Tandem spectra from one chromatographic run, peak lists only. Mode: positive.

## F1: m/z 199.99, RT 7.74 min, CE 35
129.0827 4.9 / 152.8553 4.5 / 154.1208 6.3 / 155.9953 5.8
158.9249 100.0

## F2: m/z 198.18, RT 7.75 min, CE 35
68.9418 21.7 / 79.0521 12.1 / 81.0179 15.1 / 82.8926 99.1
85.8760 20.4 / 93.0123 42.4 / 95.0064 27.1 / 96.9761 100.0
107.1371 71.8 / 109.0063 12.9 / 111.0349 44.7 / 114.0315 25.9
120.9736 69.2 / 123.0139 11.4 / 125.0048 26.1 / 128.0591 35.1
142.0531 17.6 / 152.0790 68.7 / 163.1727 26.4 / 170.1615 51.6
179.9992 74.4 / 181.1669 31.2

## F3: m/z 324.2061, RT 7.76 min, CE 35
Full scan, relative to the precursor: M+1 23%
212.9938 4.2 / 268.2108 25.5 / 269.2006 100.0

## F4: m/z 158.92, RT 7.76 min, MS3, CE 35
96.8395 100.0 / 100.5977 4.4 / 114.7394 30.8 / 116.9435 9.2

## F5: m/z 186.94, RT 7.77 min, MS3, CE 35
96.8265 10.6 / 114.8668 31.7 / 124.8026 25.8 / 142.9084 22.1
145.9106 100.0 / 163.9482 14.7

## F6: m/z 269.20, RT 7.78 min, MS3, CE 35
212.1811 43.4 / 212.9866 100.0 / 253.1548 10.2

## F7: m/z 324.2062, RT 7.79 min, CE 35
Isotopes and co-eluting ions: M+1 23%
268.1397 100.0

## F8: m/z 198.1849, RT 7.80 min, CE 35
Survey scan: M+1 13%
68.9077 38.5 / 80.9803 59.9 / 86.0294 36.2 / 92.8587 47.0
94.9725 59.9 / 95.9118 16.3 / 96.9474 96.4 / 100.0037 27.3
106.9337 55.6 / 110.9260 58.7 / 113.9471 28.6 / 120.9835 64.8
125.0612 33.5 / 128.1405 34.9 / 134.9701 23.2 / 139.1736 17.1
142.0948 20.8 / 152.0287 15.0 / 156.9619 100.0 / 162.9515 29.5
170.1396 31.8 / 180.0126 77.9

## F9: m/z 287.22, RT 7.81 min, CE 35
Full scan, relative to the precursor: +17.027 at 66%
130.0208 10.8 / 160.9024 20.4 / 174.9041 62.1 / 183.2380 5.2
186.0700 28.8 / 188.8945 5.0 / 199.1315 39.8 / 205.1310 14.2
217.1282 5.1 / 225.0657 59.7 / 226.1479 25.9 / 231.1035 6.4
235.1531 13.4 / 241.1254 36.7 / 245.8108 13.8 / 246.7863 9.2
250.9869 10.4 / 254.9084 17.3 / 259.2425 10.8 / 269.1651 100.0
277.8204 42.7

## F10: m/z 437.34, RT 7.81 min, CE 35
291.2115 16.1 / 310.2793 7.4 / 345.3783 11.7 / 391.3152 25.0
392.1200 100.0 / 393.9844 5.8 / 395.9971 7.3 / 420.2285 14.5
428.9415 13.2

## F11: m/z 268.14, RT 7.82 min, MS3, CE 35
212.0728 100.0 / 252.1779 8.4

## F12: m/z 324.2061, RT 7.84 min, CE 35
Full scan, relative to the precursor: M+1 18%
268.1745 100.0

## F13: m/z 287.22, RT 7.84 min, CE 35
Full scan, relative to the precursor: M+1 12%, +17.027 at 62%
110.9982 18.1 / 128.0897 8.1 / 137.0308 9.7 / 142.0908 24.4
170.8900 11.0 / 187.0161 8.8 / 188.1926 14.0 / 193.0783 14.4
198.9757 13.5 / 212.0006 22.6 / 217.0476 21.7 / 223.0771 65.3
241.1889 26.8 / 243.7751 6.2 / 245.9318 67.5 / 248.9596 16.6
260.1451 13.7 / 260.7558 9.2 / 268.9229 100.0 / 270.2908 10.8
275.3177 44.7 / 277.8741 22.2

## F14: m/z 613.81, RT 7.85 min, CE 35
276.2094 46.3 / 322.2154 12.2 / 355.1027 10.3 / 397.3010 23.0
572.9295 26.2 / 577.3035 30.7 / 585.0728 53.0 / 596.4523 100.0
611.1857 44.6

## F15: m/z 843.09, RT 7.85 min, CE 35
629.2003 12.3 / 630.8731 36.8 / 640.2650 71.3 / 825.3851 100.0

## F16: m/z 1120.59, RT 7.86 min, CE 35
626.1493 60.5 / 789.8646 100.0 / 818.3071 16.0 / 878.1385 21.7
990.2740 38.5

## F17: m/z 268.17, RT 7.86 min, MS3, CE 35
212.1337 100.0 / 252.2043 6.8

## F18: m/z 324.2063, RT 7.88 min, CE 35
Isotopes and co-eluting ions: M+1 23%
268.1617 100.0

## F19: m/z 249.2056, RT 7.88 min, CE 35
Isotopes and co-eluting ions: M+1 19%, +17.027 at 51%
116.8910 11.0 / 172.9000 100.0 / 174.9762 12.1 / 203.0046 5.7
231.1230 11.6

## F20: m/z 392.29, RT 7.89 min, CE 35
148.9876 98.4 / 150.1078 32.4 / 166.9274 61.8 / 168.0323 69.5
198.9083 16.1 / 260.9330 17.0 / 277.1884 8.9 / 278.9991 77.6
279.9515 100.0 / 287.7348 5.7 / 348.1592 15.1 / 363.9944 8.4
370.0772 26.9 / 374.2827 11.4 / 375.2876 19.9 / 380.8088 9.6
382.8531 67.0

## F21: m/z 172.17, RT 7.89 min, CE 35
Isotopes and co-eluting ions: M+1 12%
112.9386 5.2 / 130.9571 100.0 / 154.0011 13.5

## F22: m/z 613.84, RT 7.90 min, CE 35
355.1251 31.4 / 374.1989 36.1 / 448.3867 54.9 / 461.5195 75.4
498.1819 27.1 / 527.0579 100.0 / 542.5164 25.6 / 567.7823 91.4
577.1928 60.5 / 585.3324 51.1 / 601.5544 97.2

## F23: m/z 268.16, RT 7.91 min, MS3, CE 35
212.0624 100.0 / 252.2173 7.1

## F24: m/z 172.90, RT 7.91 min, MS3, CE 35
58.8424 19.5 / 114.8609 88.9 / 116.8546 100.0 / 130.4605 11.6

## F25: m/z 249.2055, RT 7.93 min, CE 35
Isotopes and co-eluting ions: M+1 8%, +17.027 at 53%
116.9507 9.9 / 172.9598 100.0 / 202.9507 4.1 / 231.0479 16.7

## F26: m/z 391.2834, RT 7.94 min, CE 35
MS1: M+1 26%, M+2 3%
149.0370 80.9 / 150.0004 70.2 / 166.9657 34.1 / 261.9666 12.8
279.1006 11.4 / 280.1960 41.3 / 311.2362 40.6 / 336.3008 17.8
373.7101 11.0 / 374.8188 100.0 / 386.0782 69.9

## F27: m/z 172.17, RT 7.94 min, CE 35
112.9205 9.3 / 127.1415 7.5 / 130.8873 100.0 / 141.9917 5.2
153.9667 27.4

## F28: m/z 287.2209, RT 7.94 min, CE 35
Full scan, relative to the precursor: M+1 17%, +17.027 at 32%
126.9360 10.7 / 182.8930 34.2 / 185.1659 11.0 / 186.9155 10.9
189.1413 10.7 / 199.0807 49.4 / 213.1536 12.6 / 217.2114 19.2
221.8491 31.3 / 222.9890 18.9 / 225.0742 44.2 / 235.1758 14.7
241.1443 30.2 / 245.8708 40.6 / 251.2264 30.4 / 266.8293 16.1
269.0145 36.9 / 270.1769 25.6 / 271.0352 12.5 / 275.2697 46.0
276.0947 100.0 / 281.1710 39.9

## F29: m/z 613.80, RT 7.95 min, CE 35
440.8589 29.3 / 527.3494 30.4 / 559.1622 41.6 / 568.5519 40.2
601.1265 100.0 / 604.0271 77.7

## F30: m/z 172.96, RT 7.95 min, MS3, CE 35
61.9528 15.5 / 114.9862 23.0 / 116.8407 100.0

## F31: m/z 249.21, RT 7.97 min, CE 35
100.8792 17.1 / 116.9231 26.4 / 146.8819 6.1 / 173.0090 100.0
174.9043 5.1 / 176.0693 8.0 / 199.9842 4.1 / 201.7616 18.8

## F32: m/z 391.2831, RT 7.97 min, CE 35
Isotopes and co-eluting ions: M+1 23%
148.9861 87.6 / 149.8734 38.7 / 167.9864 32.1 / 183.2347 4.8
215.2014 18.8 / 222.8516 6.7 / 259.7664 5.1 / 260.8362 17.2
261.7787 24.0 / 279.0603 15.4 / 280.0237 92.2 / 285.2854 20.7
287.0167 6.4 / 320.0482 14.0 / 337.6704 29.2 / 346.1340 7.2
350.9075 6.6 / 356.3973 9.7 / 375.3953 63.0 / 381.2085 46.9
383.3358 100.0 / 384.7586 38.5

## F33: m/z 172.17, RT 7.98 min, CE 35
130.9259 100.0 / 154.0579 13.9 / 155.1462 9.2

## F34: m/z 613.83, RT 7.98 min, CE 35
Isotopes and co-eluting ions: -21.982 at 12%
270.8983 19.3 / 298.2042 39.6 / 397.3079 30.3 / 604.3351 100.0

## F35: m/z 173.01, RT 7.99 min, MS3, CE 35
58.7910 13.0 / 114.8609 54.8 / 116.9045 100.0

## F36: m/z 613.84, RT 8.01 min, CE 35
356.3024 7.3 / 412.2502 14.8 / 428.1918 6.5 / 434.2629 14.1
501.4010 11.7 / 524.0695 32.6 / 558.5468 9.9 / 587.5319 42.3
596.2242 46.6 / 598.9466 100.0 / 604.5782 18.8 / 606.8541 60.6

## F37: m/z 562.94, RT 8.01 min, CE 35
279.7269 28.1 / 284.0994 60.4 / 334.3983 19.8 / 338.9753 54.1
428.1612 13.2 / 430.7605 18.9 / 450.3043 8.9 / 454.7212 16.9
475.4723 21.9 / 484.4694 33.6 / 491.0125 24.5 / 502.4284 18.8
507.8445 10.5 / 516.8602 31.9 / 520.9703 15.4 / 522.1982 53.5
528.7315 34.1 / 532.4800 82.5 / 539.3048 82.9 / 543.8185 19.2
545.1364 100.0 / 551.8011 17.8

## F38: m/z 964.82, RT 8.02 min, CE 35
706.1104 34.2 / 744.8016 38.1 / 874.0335 16.7 / 919.4957 100.0
929.6151 78.4 / 946.3987 92.0 / 947.6987 29.4

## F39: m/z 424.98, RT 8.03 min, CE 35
210.7995 33.4 / 260.9432 12.1 / 273.1537 23.4 / 292.9982 28.5
303.2270 14.8 / 306.3515 15.6 / 321.3100 21.0 / 339.0132 28.6
365.3531 17.6 / 367.1583 9.2 / 372.4197 18.2 / 374.2748 43.8
379.0718 26.2 / 382.4317 21.7 / 388.9992 75.5 / 391.9798 11.6
393.3862 30.8 / 394.9604 38.2 / 405.9459 32.1 / 407.3005 98.1
411.0616 15.6 / 415.4320 100.0

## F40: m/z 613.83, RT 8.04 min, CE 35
244.2245 19.9 / 316.2088 21.3 / 346.9608 29.1 / 521.3683 70.5
524.0145 19.7 / 541.3402 9.6 / 542.0781 9.8 / 548.3569 28.2
568.8893 100.0 / 574.7704 68.8 / 578.0611 29.8 / 584.3278 44.1
592.3569 86.6 / 595.0560 12.2 / 596.1852 8.7 / 599.2224 75.5

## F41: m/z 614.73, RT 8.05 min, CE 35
386.0844 9.8 / 509.1004 24.2 / 533.1710 18.4 / 540.9461 58.5
544.2402 18.4 / 548.8062 32.6 / 555.4908 14.3 / 560.4837 20.8
569.1129 62.3 / 596.2272 49.5 / 604.9074 100.0

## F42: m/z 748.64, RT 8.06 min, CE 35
536.9573 85.9 / 586.3060 18.2 / 651.1550 43.5 / 693.6409 100.0
707.3996 43.1 / 718.8054 64.5 / 721.9387 57.3 / 723.6487 80.7
733.5156 91.9

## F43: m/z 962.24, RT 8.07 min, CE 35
733.2078 22.2 / 799.4291 26.1 / 828.0054 18.2 / 840.6639 23.4
931.9706 26.2 / 943.5190 100.0 / 944.6718 61.6

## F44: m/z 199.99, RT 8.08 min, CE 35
154.0087 4.5 / 158.8387 100.0 / 182.0873 5.2

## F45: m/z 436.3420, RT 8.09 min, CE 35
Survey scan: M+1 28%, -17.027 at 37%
371.9521 6.0 / 390.4505 8.8 / 391.1641 100.0 / 408.9395 4.6
419.3777 4.8 / 425.2025 5.5 / 426.6558 16.7 / 427.7049 8.5

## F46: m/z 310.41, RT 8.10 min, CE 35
175.0863 5.7 / 267.1916 25.8 / 284.8107 36.7 / 286.1534 6.5
288.8289 19.0 / 293.8058 24.8 / 296.7724 5.6 / 298.6833 31.5
301.7615 78.4 / 303.9377 100.0 / 304.9756 13.9

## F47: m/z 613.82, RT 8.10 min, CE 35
244.0904 10.0 / 356.1366 19.9 / 377.4382 21.0 / 389.2060 52.1
410.9957 6.4 / 432.4466 24.3 / 465.4325 100.0 / 469.9706 10.0
508.8502 31.6 / 524.4869 21.9 / 533.4171 31.7 / 545.0753 37.5
548.2914 56.6 / 565.2778 72.8 / 577.9962 36.5 / 605.1110 17.2

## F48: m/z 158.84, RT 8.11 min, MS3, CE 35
96.9063 100.0 / 112.9622 6.0 / 114.8791 63.8 / 117.0361 4.9
135.9803 8.6 / 145.0801 12.5 / 149.0716 5.2

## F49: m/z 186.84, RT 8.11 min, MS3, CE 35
96.8466 15.1 / 100.3419 5.9 / 114.8521 46.9 / 124.8664 29.4
142.8709 37.1 / 145.8087 100.0 / 148.8464 7.1 / 163.9433 23.8

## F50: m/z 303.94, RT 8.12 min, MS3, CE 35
258.3397 12.3 / 264.7871 7.1 / 291.9047 49.9 / 292.6650 30.2
295.1574 10.8 / 297.8591 100.0

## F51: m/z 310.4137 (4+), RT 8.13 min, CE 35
284.7870 4.7 / 288.7990 5.8 / 291.3859 4.4 / 294.6557 7.3
297.3756 4.6 / 298.5038 8.7 / 301.6696 21.9 / 303.8347 7.7
304.6895 6.4 / 355.7740 31.6 / 359.5030 6.0 / 365.4293 8.9
371.1259 5.4 / 378.5366 14.1 / 382.1776 14.4 / 384.8409 100.0
388.0912 80.9 / 388.8597 6.0

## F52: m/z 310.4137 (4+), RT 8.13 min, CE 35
284.8195 5.5 / 294.7310 4.5 / 301.7721 27.7 / 303.7817 7.4
304.9160 4.7 / 355.7289 29.5 / 356.4840 5.3 / 371.0053 8.0
378.7350 13.2 / 382.2388 7.8 / 384.8559 80.0 / 388.1669 100.0
455.5145 5.7

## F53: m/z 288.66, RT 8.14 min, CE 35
129.0020 8.2 / 129.9163 7.7 / 185.1016 10.5 / 190.2160 51.1
212.9778 7.3 / 227.0464 83.3 / 240.1897 5.6 / 244.1378 100.0
253.8077 6.8 / 257.1335 5.5 / 258.3251 8.6 / 260.8475 7.6
261.7965 6.7 / 266.9856 12.4 / 267.7403 7.3 / 271.0487 6.7
275.3296 15.1 / 276.0333 21.1 / 276.7143 20.4 / 279.2731 16.1
280.1500 41.5 / 282.3408 98.1

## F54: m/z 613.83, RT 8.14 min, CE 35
397.4708 6.8 / 399.2030 12.1 / 450.5002 36.7 / 505.8325 19.7
526.8054 9.0 / 539.7571 45.5 / 540.9530 30.1 / 553.1985 38.0
558.8078 40.6 / 565.1151 13.5 / 567.2968 12.1 / 571.4278 12.2
575.3455 8.5 / 580.7922 30.0 / 582.4642 39.4 / 587.2228 31.6
595.7286 100.0 / 604.2254 29.0 / 605.2725 37.5

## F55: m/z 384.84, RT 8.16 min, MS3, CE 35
239.2505 4.3 / 275.7128 20.7 / 284.7351 16.6 / 326.4606 6.0
342.3427 13.3 / 347.4961 4.1 / 364.8347 4.0 / 371.5970 4.9
372.9289 59.7 / 373.7908 10.3 / 378.7702 100.0

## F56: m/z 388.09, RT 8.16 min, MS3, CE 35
275.7403 5.3 / 284.8279 13.0 / 371.9889 13.7 / 372.8946 6.4
376.0825 20.2 / 376.8710 30.5 / 378.0684 100.0 / 378.7667 5.7
382.2050 30.9 / 383.0506 7.8

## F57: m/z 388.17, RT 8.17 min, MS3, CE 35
254.1711 8.2 / 275.5495 5.2 / 284.8122 18.7 / 342.4681 7.9
345.3682 13.1 / 362.2802 7.1 / 367.4258 5.2 / 372.1823 45.4
376.2057 69.5 / 376.9748 4.9 / 378.0839 100.0 / 382.1613 64.8

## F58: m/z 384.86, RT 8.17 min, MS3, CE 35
239.1102 5.2 / 275.7940 7.5 / 284.6707 10.2 / 285.4769 6.5
367.3776 9.1 / 369.4100 8.0 / 373.1557 77.0 / 373.7688 5.3
378.8019 100.0

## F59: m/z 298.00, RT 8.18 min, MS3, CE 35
241.0044 10.1 / 284.9299 22.0 / 286.2067 49.9 / 291.8227 100.0
292.4257 72.4

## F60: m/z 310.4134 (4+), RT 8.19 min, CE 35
284.9009 7.8 / 288.8233 4.2 / 297.5395 4.2 / 298.7091 8.3
301.7793 24.7 / 303.7412 7.3 / 349.9453 5.6 / 355.8017 39.6
365.0669 5.8 / 371.0635 11.5 / 378.7436 26.3 / 382.1408 9.7
384.8238 84.1 / 388.1593 100.0 / 454.9482 6.2

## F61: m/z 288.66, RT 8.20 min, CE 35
128.9802 7.2 / 138.0371 4.6 / 184.1434 5.0 / 190.1773 31.6
213.1181 14.9 / 221.1673 9.7 / 225.1230 4.8 / 227.0634 89.8
244.1261 100.0 / 245.1045 10.1 / 246.7330 4.8 / 248.1699 5.9
249.8831 6.6 / 257.2459 7.9 / 265.7121 22.2 / 267.1432 32.0
269.9755 5.6 / 279.2668 40.6 / 280.2010 58.5 / 281.1276 9.0
282.2848 38.4 / 283.2841 11.8

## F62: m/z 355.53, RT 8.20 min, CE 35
275.9559 7.0 / 284.8999 26.0 / 307.3352 5.7 / 312.6790 8.1
326.6586 10.4 / 327.3960 4.4 / 334.3820 4.9 / 335.7258 4.7
338.1086 6.4 / 342.9548 11.8 / 344.0119 85.6 / 344.7268 10.5
346.1239 15.5 / 347.8341 4.6 / 349.6913 100.0

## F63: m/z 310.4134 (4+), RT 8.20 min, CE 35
284.7866 7.4 / 288.8681 8.0 / 294.7755 4.8 / 298.6835 4.3
301.7070 25.7 / 303.5322 11.3 / 304.1362 6.0 / 342.4656 5.6
349.8573 6.2 / 355.8097 43.7 / 365.0671 4.1 / 371.1759 9.9
378.8246 12.0 / 382.0432 6.6 / 384.8401 88.2 / 388.1116 100.0
388.8954 8.1 / 455.0469 4.5

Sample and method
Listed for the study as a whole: food metagenome, blank sample
Mass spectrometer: LTQ-FT (Thermo Fisher Scientific)
Run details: food: Natto; organism: food metagenome
Data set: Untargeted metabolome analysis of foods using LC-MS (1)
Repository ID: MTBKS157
